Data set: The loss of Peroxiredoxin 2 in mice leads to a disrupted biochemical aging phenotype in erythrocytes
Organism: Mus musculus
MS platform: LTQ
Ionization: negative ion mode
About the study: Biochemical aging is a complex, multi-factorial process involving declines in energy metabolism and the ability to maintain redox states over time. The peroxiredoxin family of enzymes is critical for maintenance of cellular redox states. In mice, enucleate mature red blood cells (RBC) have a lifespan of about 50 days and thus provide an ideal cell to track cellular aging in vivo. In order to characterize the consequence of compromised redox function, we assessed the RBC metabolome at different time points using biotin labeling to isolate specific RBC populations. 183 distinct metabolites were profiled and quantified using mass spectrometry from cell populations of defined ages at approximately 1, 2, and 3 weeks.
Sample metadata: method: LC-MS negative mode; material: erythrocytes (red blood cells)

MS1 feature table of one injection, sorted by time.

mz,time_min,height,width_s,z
443.4,5.45,5.7e3,5,-
659.5,5.45,5.5e3,4,-
474.7,5.45,4.9e3,2,-
751.5,5.45,4.8e3,3,-
196.2,5.45,3.3e3,6,-
376.4,5.46,1.3e4,2,-
821.5,5.46,9.4e3,4,-
519.6,5.46,9.0e3,5,-
421.3,5.46,8.4e3,3,-
198.2,5.46,8.0e3,6,-
271.3,5.46,7.1e3,2,-
708.7,5.46,6.4e3,5,-
434.3,5.46,6.3e3,3,-
593.6,5.46,5.8e3,4,-
774.7,5.46,5.3e3,7,-
532.9,5.46,4.7e3,3,-
386.0,5.46,4.6e3,5,-
455.3,5.46,8.9e3,6,-
872.1,5.46,8.3e3,2,-
418.8,5.46,7.9e3,2,-
355.4,5.46,6.9e3,5,-
413.5,5.46,6.8e3,3,-
667.8,5.46,6.5e3,11,-
362.4,5.46,6.0e3,3,-
377.4,5.46,5.8e3,3,-
136.2,5.46,5.8e3,10,-
551.6,5.46,5.5e3,2,-
625.0,5.46,4.4e3,5,-
516.7,5.46,4.0e3,4,-
694.3,5.46,3.8e3,4,-
796.2,5.46,3.6e3,7,-
535.3,5.47,1.0e4,2,-
549.4,5.47,9.4e3,4,-
334.4,5.47,7.0e3,13,-
407.9,5.47,6.0e3,5,-
128.2,5.47,4.6e3,5,-
428.3,5.47,2.9e3,2,-
416.0,5.47,2.9e3,2,-
388.3,5.47,1.2e4,2,-
852.3,5.47,1.1e4,2,-
378.4,5.47,1.1e4,4,-
572.3,5.47,1.0e4,3,-
442.4,5.47,9.9e3,4,-
282.4,5.47,8.7e3,3,-
507.4,5.47,8.5e3,4,-
855.9,5.47,8.0e3,9,-
399.3,5.47,6.5e3,3,-
296.4,5.47,5.9e3,2,-
548.5,5.47,4.5e3,4,-
653.4,5.47,4.5e3,5,-
688.2,5.47,3.8e3,3,-
707.3,5.47,3.3e3,3,-
640.4,5.47,2.9e3,2,-
623.8,5.47,2.8e3,3,-
567.3,5.47,2.6e3,3,-
454.5,5.48,1.4e4,3,-
543.1,5.48,1.3e4,2,-
374.4,5.48,9.0e3,3,-
435.3,5.48,6.9e3,5,-
414.6,5.48,6.1e3,3,-
261.2,5.48,5.7e3,7,-
529.2,5.48,5.1e3,4,-
609.4,5.48,4.4e3,3,-
616.5,5.48,4.0e3,5,-
692.8,5.48,3.7e3,2,-
573.4,5.49,1.3e4,3,-
461.6,5.49,1.3e4,2,-
570.2,5.49,1.3e4,2,-
728.7,5.49,1.1e4,2,-
752.7,5.49,1.1e4,4,-
726.4,5.49,1.1e4,2,1
731.6,5.49,1.0e4,5,-
462.5,5.49,9.6e3,2,-
690.7,5.49,9.3e3,7,-
879.5,5.49,9.1e3,4,-
338.3,5.49,9.0e3,3,-
619.6,5.49,8.7e3,2,-
495.5,5.49,8.7e3,2,-
775.6,5.49,7.0e3,4,-
494.6,5.49,6.7e3,5,-
556.4,5.49,6.4e3,7,-
118.2,5.49,5.8e3,4,-
503.3,5.49,5.4e3,8,-
724.4,5.49,5.4e3,6,-
469.6,5.49,4.8e3,3,-
769.5,5.49,4.2e3,4,-
670.4,5.49,4.1e3,5,-
322.4,5.49,4.1e3,7,-
575.3,5.49,3.7e3,4,-
532.5,5.50,1.3e4,3,-
700.4,5.50,1.2e4,2,1
587.3,5.50,1.1e4,3,-
138.1,5.50,1.1e4,3,-
637.2,5.50,1.0e4,3,-
601.1,5.50,9.0e3,2,-
453.3,5.50,8.0e3,3,-
538.6,5.50,7.0e3,3,-
705.0,5.50,6.9e3,2,-
259.3,5.50,6.5e3,3,-
456.4,5.50,6.3e3,4,-
508.6,5.50,6.3e3,2,-
426.7,5.50,5.9e3,2,-
772.9,5.50,5.6e3,3,-
696.0,5.50,5.4e3,2,-
195.2,5.50,4.5e3,8,-
683.1,5.50,4.3e3,4,-
768.5,5.50,3.5e3,5,-
463.3,5.50,1.1e4,2,-
607.0,5.50,1.0e4,2,-
390.4,5.50,9.6e3,3,-
438.4,5.50,9.1e3,4,-
521.5,5.50,8.2e3,4,-
803.4,5.50,7.0e3,4,-
596.3,5.50,5.8e3,6,-
838.2,5.50,5.7e3,11,-
449.6,5.50,5.5e3,5,-
781.7,5.50,5.4e3,3,-
722.7,5.50,4.7e3,4,-
736.4,5.50,3.2e3,12,-
905.6,5.51,8.1e3,2,-
469.2,5.51,7.6e3,4,-
505.9,5.51,7.6e3,3,-
659.0,5.51,6.1e3,2,-
901.6,5.51,5.9e3,4,-
639.6,5.51,5.8e3,2,-
504.6,5.51,4.8e3,2,-
725.4,5.51,4.2e3,7,-
366.2,5.51,4.2e3,3,-
274.8,5.51,3.9e3,3,-
812.3,5.51,3.1e3,5,-
957.1,5.51,2.6e3,3,-
562.7,5.51,1.3e4,2,-
592.6,5.51,1.2e4,6,-
506.8,5.51,1.2e4,3,-
520.5,5.51,9.6e3,7,-
692.5,5.51,7.5e3,7,-
258.9,5.51,6.2e3,3,-
606.4,5.51,6.1e3,3,-
244.2,5.51,5.8e3,4,-
178.4,5.51,4.7e3,2,-
661.8,5.51,4.6e3,5,-
855.2,5.51,4.6e3,4,-
267.3,5.52,1.2e4,2,-
804.6,5.52,1.2e4,5,-
761.4,5.52,1.1e4,5,-
326.4,5.52,9.4e3,5,-
396.4,5.52,9.2e3,4,-
407.3,5.52,8.6e3,2,-
869.2,5.52,7.9e3,3,-
419.5,5.52,7.2e3,7,-
866.8,5.52,7.0e3,5,-
132.2,5.52,5.9e3,5,-
146.2,5.52,5.5e3,11,-
400.3,5.52,5.1e3,8,-
289.2,5.52,5.1e3,5,-
614.3,5.52,4.9e3,3,-
629.2,5.52,4.4e3,5,-
679.9,5.52,4.3e3,7,-
273.3,5.52,4.1e3,7,-
930.2,5.52,3.7e3,4,-
651.5,5.52,3.4e3,2,-
194.3,5.52,3.4e3,4,-
489.2,5.53,1.4e4,1,-
461.4,5.53,1.2e4,4,-
632.7,5.53,1.1e4,1,-
519.5,5.53,1.0e4,9,-
230.3,5.53,9.7e3,6,-
564.7,5.53,8.9e3,7,-
355.3,5.53,8.6e3,1,-
857.1,5.53,8.6e3,10,-
356.3,5.53,7.0e3,3,-
555.3,5.53,5.8e3,3,-
291.4,5.53,5.5e3,5,-
665.9,5.53,5.3e3,2,-
839.8,5.53,4.6e3,3,-
472.4,5.53,4.4e3,5,-
287.3,5.53,4.3e3,6,-
485.4,5.53,4.2e3,5,-
611.7,5.53,4.2e3,2,-
621.6,5.53,1.1e4,2,-
423.4,5.53,1.1e4,3,-
247.2,5.53,9.3e3,2,-
853.6,5.53,8.7e3,7,-
373.4,5.53,7.7e3,12,-
722.1,5.53,7.5e3,3,-
667.3,5.53,7.3e3,3,-
647.6,5.53,7.0e3,11,-
612.8,5.53,4.9e3,3,-
720.6,5.53,4.8e3,10,-
778.2,5.53,4.4e3,7,-
272.3,5.53,4.3e3,3,-
604.9,5.53,3.6e3,9,-
896.9,5.53,3.6e3,2,-
579.7,5.53,3.3e3,4,-
210.1,5.53,2.9e3,4,-
550.2,5.53,2.2e3,3,-
460.5,5.54,8.5e3,9,-
383.4,5.54,8.2e3,3,-
694.6,5.54,7.7e3,6,-
219.2,5.54,7.2e3,7,-
395.3,5.54,6.1e3,5,-
610.5,5.54,5.6e3,4,-
384.7,5.54,5.4e3,5,-
848.6,5.54,4.1e3,5,-
224.2,5.54,3.5e3,7,-
204.2,5.54,3.5e3,1,-
641.9,5.54,2.4e3,4,-
393.4,5.55,8.4e3,3,-
802.4,5.55,8.3e3,3,-
690.3,5.55,7.8e3,6,-
723.4,5.55,7.5e3,2,-
676.3,5.55,6.9e3,3,-
391.3,5.55,6.8e3,12,-
863.4,5.55,6.6e3,5,-
421.3,5.55,5.8e3,5,-
203.2,5.55,5.1e3,3,-
594.6,5.55,4.9e3,5,-
385.4,5.55,4.6e3,3,-
455.0,5.55,3.3e3,3,-
572.2,5.55,3.0e3,3,-
565.7,5.55,2.4e3,3,-
646.6,5.55,1.2e4,6,-
862.1,5.55,1.1e4,8,-
426.9,5.55,7.9e3,2,-
448.5,5.55,6.7e3,6,-
676.7,5.55,6.2e3,5,-
348.4,5.55,6.2e3,10,-
197.2,5.55,5.8e3,13,-
512.6,5.55,4.8e3,2,-
422.4,5.55,4.4e3,2,-
824.3,5.55,4.3e3,10,-
335.5,5.55,3.5e3,3,-
581.7,5.55,2.8e3,3,-
846.1,5.56,1.2e4,4,-
457.4,5.56,1.1e4,2,1
408.3,5.56,7.1e3,2,-
695.3,5.56,5.4e3,5,-
583.7,5.56,4.8e3,4,-
707.0,5.56,4.1e3,5,-
412.4,5.56,3.3e3,3,-
560.6,5.56,1.3e4,11,-
392.4,5.56,1.2e4,2,-
208.2,5.56,1.2e4,2,-
719.6,5.56,8.7e3,11,-
372.5,5.56,7.2e3,4,-
793.5,5.56,6.6e3,3,-
867.5,5.56,6.3e3,3,-
595.5,5.56,6.0e3,4,-
412.9,5.56,4.9e3,4,-
511.4,5.56,4.9e3,2,-
882.1,5.56,4.8e3,5,-
889.0,5.56,4.7e3,3,-
627.2,5.56,4.6e3,3,-
623.6,5.56,3.4e3,3,-
672.7,5.56,3.0e3,3,-
847.6,5.57,9.6e3,3,-
507.6,5.57,7.0e3,7,-
582.8,5.57,5.3e3,3,-
369.4,5.57,5.1e3,6,-
462.5,5.57,4.4e3,4,-
693.1,5.57,4.2e3,2,-
471.1,5.57,4.1e3,2,-
609.9,5.57,3.9e3,5,-
903.2,5.57,3.5e3,4,-
193.0,5.57,3.3e3,4,-
426.3,5.57,2.6e3,2,-
568.4,5.57,2.6e3,5,-
689.7,5.58,7.7e3,3,-
147.1,5.58,7.1e3,2,-
679.4,5.58,6.8e3,3,-
324.3,5.58,6.4e3,4,-
653.9,5.58,5.8e3,4,-
294.4,5.58,4.8e3,3,-
177.2,5.58,4.7e3,4,-
222.2,5.58,4.3e3,3,-
209.1,5.58,4.3e3,9,-
681.3,5.58,4.0e3,4,-
544.3,5.58,3.8e3,3,-
554.5,5.58,3.0e3,4,-
611.1,5.58,2.9e3,2,-
748.3,5.58,2.5e3,2,-
888.0,5.58,9.8e3,2,-
761.6,5.58,9.4e3,6,-
499.6,5.58,9.2e3,4,-
561.6,5.58,8.4e3,7,-
450.3,5.58,8.4e3,4,-
666.7,5.58,7.8e3,9,-
126.2,5.58,2.9e3,4,-
195.1,5.58,2.4e3,3,-
313.4,5.59,1.3e4,2,-
622.6,5.59,7.9e3,6,-
860.9,5.59,6.7e3,6,-
729.4,5.59,6.6e3,2,-
527.3,5.59,5.4e3,2,-
259.2,5.59,4.9e3,2,-
440.3,5.59,3.7e3,2,-
563.7,5.59,2.9e3,2,-
441.5,5.60,1.0e4,2,-
659.5,5.60,1.0e4,4,-
776.7,5.60,8.9e3,3,-
296.4,5.60,8.2e3,1,-
773.1,5.60,7.6e3,2,-
552.3,5.60,7.3e3,3,-
442.6,5.60,6.6e3,3,1
104.2,5.60,6.6e3,5,-
680.5,5.60,5.4e3,3,-
437.3,5.60,5.4e3,2,-
466.5,5.60,3.5e3,5,-
310.5,5.60,3.2e3,6,-
655.4,5.60,2.8e3,2,-
847.3,5.60,1.0e4,5,1
122.3,5.60,9.0e3,7,-
694.9,5.60,6.7e3,2,-
388.7,5.60,5.3e3,5,-
370.4,5.60,4.4e3,2,-
555.9,5.60,3.0e3,9,-
734.7,5.60,2.9e3,2,-
420.4,5.61,1.4e4,12,-
750.5,5.61,1.4e4,7,1
408.9,5.61,8.1e3,3,-
482.4,5.61,6.3e3,5,-
368.7,5.61,3.6e3,4,-
565.6,5.61,2.5e3,2,-
879.3,5.62,1.4e4,4,-
465.5,5.62,1.4e4,4,-
411.4,5.62,1.2e4,3,-
471.4,5.62,1.0e4,3,-
570.5,5.62,9.8e3,4,-
370.0,5.62,8.9e3,4,-
413.2,5.62,8.7e3,3,-
410.5,5.62,7.5e3,4,-
528.4,5.62,7.4e3,2,-
338.4,5.62,7.1e3,2,-
468.4,5.62,6.8e3,2,-
377.2,5.62,5.7e3,6,-
154.3,5.62,4.7e3,5,-
742.4,5.62,1.4e4,3,-
361.3,5.62,1.2e4,3,-
774.6,5.62,1.1e4,2,-
802.8,5.62,8.8e3,3,-
371.5,5.62,8.0e3,3,-
779.2,5.62,5.9e3,4,-
381.0,5.63,1.4e4,3,-
474.5,5.63,1.4e4,2,-
762.6,5.63,1.2e4,6,-
881.7,5.63,1.2e4,6,-
732.6,5.63,1.1e4,3,-
724.7,5.63,9.0e3,3,-
504.5,5.63,8.7e3,4,-
302.4,5.63,6.3e3,4,-
889.4,5.64,1.4e4,2,-
150.1,5.64,1.3e4,3,-
232.2,5.64,1.2e4,3,-
687.4,5.64,8.7e3,4,-
678.2,5.64,8.5e3,3,-
440.3,5.64,8.1e3,1,-
217.1,5.64,7.3e3,6,-
130.2,5.64,6.5e3,8,-
606.7,5.64,4.6e3,3,-
192.0,5.64,2.4e3,2,-
178.2,5.64,1.3e4,2,-
572.0,5.64,1.1e4,2,-
479.2,5.64,1.1e4,3,-
182.2,5.64,1.0e4,6,-
880.4,5.64,9.5e3,4,-
114.2,5.64,9.5e3,13,-
801.8,5.64,7.9e3,2,-
465.0,5.64,7.8e3,4,-
852.3,5.64,6.5e3,5,-
485.2,5.64,4.6e3,2,-
712.7,5.64,3.9e3,4,-
252.6,5.65,1.4e4,4,-
423.3,5.65,1.2e4,11,-
877.8,5.65,1.2e4,2,-
843.5,5.65,1.2e4,5,-
731.6,5.65,8.0e3,4,-
180.2,5.65,7.8e3,2,-
751.5,5.65,6.3e3,6,-
605.4,5.65,4.8e3,3,-
493.2,5.65,4.4e3,2,-
812.3,5.65,3.9e3,4,-
353.4,5.66,9.3e3,2,-
395.4,5.66,8.2e3,5,-
382.3,5.66,8.0e3,6,-
828.2,5.66,6.7e3,9,-
207.2,5.66,6.5e3,23,-
520.5,5.66,6.2e3,7,-
202.2,5.66,6.0e3,4,-
890.3,5.66,5.0e3,4,-
581.9,5.66,3.9e3,3,-
387.5,5.66,3.7e3,2,-
868.1,5.66,1.4e4,2,-
372.6,5.66,1.2e4,2,-
845.5,5.66,1.1e4,8,-
367.2,5.66,1.1e4,2,-
538.5,5.66,9.9e3,4,-
615.0,5.66,9.9e3,2,-
385.4,5.66,7.1e3,1,-
341.3,5.66,6.8e3,6,-
849.3,5.66,5.9e3,6,-
